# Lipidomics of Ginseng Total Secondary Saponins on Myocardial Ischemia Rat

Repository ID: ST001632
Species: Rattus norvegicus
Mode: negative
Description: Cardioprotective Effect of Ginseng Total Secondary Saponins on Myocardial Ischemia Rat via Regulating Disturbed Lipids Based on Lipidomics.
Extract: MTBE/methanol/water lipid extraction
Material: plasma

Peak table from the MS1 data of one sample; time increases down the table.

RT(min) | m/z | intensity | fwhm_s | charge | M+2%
9.07 | 1091.933 | 4.7e3 | 9 | - | -
9.07 | 568.645 | 4.7e3 | 11 | 3 | -
9.07 | 568.674 | 4.7e3 | 9 | 2 | -
9.07 | 568.088 | 4.6e3 | 10 | - | -
9.07 | 653.327 | 4.6e3 | 17 | - | -
9.07 | 568.633 | 4.6e3 | 9 | 3 | -
9.07 | 568.707 | 4.4e3 | 5 | 2 | -
9.07 | 568.782 | 4.4e3 | 6 | 3 | -
9.07 | 567.934 | 4.3e3 | 10 | - | -
9.07 | 569.243 | 4.2e3 | 10 | - | -
9.07 | 568.045 | 4.1e3 | 9 | - | -
9.07 | 567.921 | 4.0e3 | 11 | - | -
9.07 | 568.051 | 3.9e3 | 5 | - | -
9.07 | 569.501 | 3.8e3 | 7 | - | -
9.07 | 567.590 | 3.8e3 | 8 | 3 | -
9.07 | 567.982 | 3.6e3 | 14 | - | -
9.07 | 567.946 | 3.4e3 | 6 | - | -
9.07 | 568.057 | 3.4e3 | 14 | - | -
9.07 | 568.712 | 3.2e3 | 11 | - | -
9.07 | 567.867 | 2.9e3 | 11 | - | -
9.07 | 567.795 | 2.8e3 | 8 | - | -
9.09 | 568.629 | 8.4e3 | 8 | 1 | -
9.09 | 568.139 | 7.5e3 | 6 | 3 | -
9.09 | 568.094 | 7.1e3 | 5 | 2 | -
9.09 | 568.115 | 6.2e3 | 13 | 2 | -
9.09 | 568.638 | 6.0e3 | 8 | 2 | -
9.09 | 568.595 | 6.0e3 | 11 | 3 | -
9.09 | 568.686 | 5.9e3 | 12 | 3 | -
9.09 | 568.650 | 5.9e3 | 10 | 2 | -
9.09 | 568.666 | 5.0e3 | 9 | 2 | -
9.09 | 1092.564 | 4.9e3 | 6 | 3 | -
9.09 | 567.745 | 4.7e3 | 5 | 3 | -
9.09 | 568.119 | 4.7e3 | 11 | 2 | -
9.09 | 568.598 | 4.7e3 | 10 | 3 | -
9.09 | 1094.692 | 4.7e3 | 6 | - | -
9.09 | 568.015 | 4.6e3 | 8 | - | -
9.09 | 568.788 | 4.6e3 | 10 | 3 | -
9.09 | 568.021 | 4.5e3 | 9 | - | -
9.09 | 568.070 | 4.1e3 | 9 | - | -
9.09 | 567.736 | 3.9e3 | 5 | 3 | -
9.09 | 567.824 | 3.8e3 | 7 | 3 | -
9.09 | 567.805 | 3.4e3 | 6 | 3 | -
9.09 | 568.752 | 3.4e3 | 9 | 3 | -
9.09 | 567.725 | 3.4e3 | 5 | 3 | -
9.09 | 568.719 | 3.4e3 | 5 | 3 | -
9.09 | 567.669 | 2.4e3 | 7 | 3 | -
9.10 | 567.906 | 4.0e3 | 10 | - | -
9.10 | 567.913 | 3.2e3 | 11 | - | -
9.10 | 567.990 | 3.2e3 | 15 | - | -
9.10 | 568.061 | 3.2e3 | 11 | - | -
9.10 | 568.766 | 2.6e3 | 9 | - | -
9.12 | 560.331 | 1.2e4 | 18 | 1 | -
9.12 | 1161.723 | 1.2e4 | 10 | - | -
9.12 | 509.344 | 7.9e3 | 11 | - | -
9.12 | 569.300 | 6.1e3 | 11 | - | -
9.12 | 569.285 | 4.5e3 | 13 | - | -
9.12 | 568.793 | 4.3e3 | 6 | - | -
9.12 | 568.758 | 4.1e3 | 12 | 3 | -
9.12 | 568.745 | 4.1e3 | 9 | - | -
9.12 | 568.097 | 4.0e3 | 12 | - | -
9.12 | 568.817 | 4.0e3 | 3 | - | -
9.12 | 567.563 | 3.7e3 | 6 | 3 | -
9.12 | 567.788 | 3.7e3 | 11 | 3 | -
9.12 | 568.739 | 3.4e3 | 11 | 3 | -
9.12 | 569.257 | 3.3e3 | 5 | 3 | -
9.13 | 800.582 | 8.6e3 | 6 | - | -
9.13 | 568.111 | 5.4e3 | 13 | 2 | -
9.13 | 568.700 | 3.9e3 | 11 | 3 | -
9.13 | 567.941 | 3.3e3 | 8 | - | -
9.13 | 569.005 | 2.9e3 | 7 | - | -
9.13 | 568.027 | 2.5e3 | 7 | - | -
9.15 | 559.337 | 1.1e4 | 17 | - | -
9.15 | 620.324 | 6.9e3 | 29 | - | -
9.15 | 568.852 | 3.1e3 | 11 | - | -
9.18 | 626.321 | 7.7e3 | 11 | - | -
9.18 | 961.628 | 5.8e3 | 4 | - | -
9.18 | 612.351 | 1.9e3 | 10 | - | -
9.20 | 791.491 | 7.7e3 | 8 | 1 | -
9.22 | 653.340 | 8.5e3 | 10 | - | -
9.22 | 714.384 | 2.0e3 | 8 | - | -
9.23 | 594.352 | 3.4e3 | 6 | - | -
9.23 | 600.390 | 3.1e3 | 6 | - | -
9.23 | 694.308 | 1.5e3 | 8 | - | -
9.25 | 1117.745 | 1.2e4 | 6 | 1 | 16
9.25 | 721.327 | 2.5e3 | 9 | - | -
9.27 | 584.349 | 9.6e3 | 5 | - | -
9.27 | 611.368 | 8.6e3 | 7 | 1 | -
9.27 | 644.394 | 6.3e3 | 6 | 1 | -
9.27 | 724.336 | 3.6e3 | 4 | - | -
9.27 | 730.353 | 3.1e3 | 4 | - | -
9.40 | 582.366 | 3.7e3 | 7 | - | -
9.42 | 571.374 | 2.6e3 | 7 | - | -
9.42 | 555.377 | 1.7e3 | 5 | - | -
9.43 | 622.371 | 6.0e3 | 8 | - | -
9.45 | 588.332 | 2.5e3 | 38 | - | -
9.45 | 718.354 | 2.2e3 | 4 | - | -
9.47 | 776.413 | 4.1e3 | 7 | - | -
9.47 | 507.442 | 3.6e3 | 4 | - | -
9.47 | 566.347 | 1.5e3 | 7 | - | -
9.49 | 473.313 | 3.1e3 | 9 | - | -
9.49 | 725.511 | 1.7e3 | 9 | - | -
9.51 | 620.394 | 7.0e3 | 7 | - | -
9.53 | 581.459 | 4.6e3 | 5 | 1 | -
9.53 | 596.394 | 4.4e3 | 5 | - | -
9.53 | 582.414 | 1.0e3 | 8 | - | -
9.54 | 572.350 | 4.5e3 | 8 | - | -
9.54 | 466.331 | 3.2e3 | 5 | - | -
9.56 | 864.614 | 1.1e4 | 5 | 1 | -
9.56 | 464.315 | 8.2e3 | 4 | - | -
9.58 | 599.368 | 6.1e3 | 8 | 1 | -
9.58 | 712.336 | 2.1e3 | 10 | - | -
9.58 | 904.576 | 1.9e3 | 14 | - | -
9.60 | 580.400 | 5.3e3 | 5 | - | -
9.60 | 583.373 | 3.8e3 | 10 | - | -
9.65 | 631.474 | 9.7e3 | 5 | 1 | -
9.67 | 760.418 | 5.7e3 | 4 | - | -
9.67 | 840.613 | 2.5e3 | 4 | - | -
9.69 | 691.426 | 5.9e3 | 4 | - | -
9.69 | 540.332 | 5.4e3 | 82 | - | -
9.69 | 697.443 | 3.8e3 | 4 | - | -
9.69 | 826.599 | 2.9e3 | 7 | 1 | -
9.71 | 608.393 | 1.8e3 | 7 | - | -
9.73 | 627.409 | 4.4e3 | 14 | - | -
9.73 | 568.355 | 2.4e3 | 13 | - | -
9.73 | 607.453 | 1.2e3 | 10 | - | -
9.74 | 715.471 | 9.7e3 | 11 | 1 | -
9.74 | 776.414 | 4.3e3 | 5 | - | -
9.74 | 605.456 | 4.1e3 | 5 | - | -
9.74 | 610.419 | 3.1e3 | 9 | - | -
9.74 | 489.326 | 3.1e3 | 4 | - | -
9.74 | 1003.691 | 2.5e3 | 5 | - | -
9.74 | 939.645 | 2.0e3 | 10 | - | -
9.76 | 714.478 | 1.1e4 | 14 | - | -
9.76 | 581.456 | 7.6e3 | 5 | - | -
9.76 | 966.663 | 4.1e3 | 7 | - | -
9.78 | 950.677 | 3.9e3 | 19 | - | -
9.78 | 643.427 | 3.7e3 | 4 | - | -
9.78 | 564.331 | 1.3e3 | 9 | - | -
9.80 | 606.415 | 8.3e3 | 7 | 1 | -
9.80 | 554.363 | 3.1e3 | 4 | - | -
9.82 | 730.372 | 8.1e3 | 4 | - | -
9.82 | 747.361 | 4.7e3 | 4 | - | -
9.84 | 637.397 | 2.8e3 | 7 | - | -
9.87 | 774.398 | 4.2e3 | 5 | - | -
9.89 | 791.492 | 1.1e3 | 21 | - | -
9.91 | 691.443 | 5.1e3 | 5 | - | -
9.93 | 463.290 | 3.6e3 | 5 | - | -
9.96 | 758.403 | 4.9e3 | 5 | - | -
9.98 | 748.374 | 7.1e3 | 5 | - | -
9.98 | 712.397 | 4.3e3 | 4 | - | -
9.98 | 698.287 | 2.2e3 | 5 | - | -
10.00 | 664.381 | 1.1e4 | 8 | 1 | -
10.00 | 727.302 | 5.4e3 | 4 | - | -
10.00 | 586.366 | 2.7e3 | 10 | - | -
10.02 | 613.384 | 5.3e3 | 7 | - | -
10.11 | 568.355 | 1.5e3 | 8 | - | -
10.13 | 690.397 | 3.5e3 | 5 | - | -
10.16 | 792.409 | 1.3e4 | 5 | 1 | -
10.16 | 782.379 | 3.3e3 | 5 | - | -
10.18 | 966.663 | 3.7e3 | 5 | - | -
10.18 | 939.645 | 3.7e3 | 4 | - | -
10.18 | 600.390 | 2.6e3 | 12 | - | -
10.18 | 774.398 | 2.4e3 | 5 | - | -
10.20 | 601.280 | 6.8e3 | 5 | 1 | -
10.20 | 627.409 | 4.5e3 | 11 | - | -
10.20 | 814.465 | 3.8e3 | 5 | - | -
10.20 | 669.267 | 3.6e3 | 5 | - | -
10.22 | 550.283 | 3.5e3 | 8 | - | -
10.22 | 511.311 | 2.5e3 | 5 | - | -
10.24 | 931.618 | 2.5e3 | 7 | - | -
10.24 | 477.028 | 1.9e3 | 17 | - | -
10.24 | 512.477 | 1.7e3 | 4 | - | -
10.25 | 569.366 | 4.9e3 | 35 | - | -
10.25 | 498.971 | 1.5e3 | 10 | - | -
10.27 | 748.374 | 6.0e3 | 4 | - | -
10.27 | 510.989 | 2.0e3 | 13 | - | -
10.29 | 712.397 | 6.3e3 | 5 | 1 | -
10.29 | 540.272 | 5.6e3 | 4 | - | -
10.31 | 648.425 | 1.1e4 | 5 | - | -
10.31 | 730.408 | 7.3e3 | 8 | - | -
10.31 | 580.399 | 7.3e3 | 4 | - | -
10.33 | 1012.666 | 5.3e3 | 4 | 1 | -
10.33 | 568.353 | 1.3e3 | 9 | - | -
10.36 | 838.595 | 4.6e3 | 13 | - | -
10.36 | 585.488 | 4.6e3 | 5 | - | -
10.36 | 855.584 | 4.4e3 | 9 | - | -
10.36 | 939.645 | 3.3e3 | 12 | - | -
10.36 | 740.476 | 1.8e3 | 15 | - | -
10.38 | 966.663 | 2.9e3 | 4 | - | -
10.38 | 628.413 | 1.3e3 | 5 | - | -
10.40 | 611.490 | 2.7e3 | 9 | - | -
10.40 | 521.266 | 2.5e3 | 4 | - | -
10.42 | 608.430 | 1.1e4 | 5 | 1 | -
10.42 | 610.410 | 1.1e4 | 7 | 1 | -
10.42 | 494.362 | 6.3e3 | 7 | - | -
10.42 | 479.321 | 6.1e3 | 7 | - | -
10.42 | 790.429 | 5.6e3 | 5 | - | -
10.42 | 582.394 | 3.1e3 | 10 | - | -
10.42 | 527.002 | 2.4e3 | 11 | - | -
10.44 | 492.347 | 4.4e3 | 4 | - | -
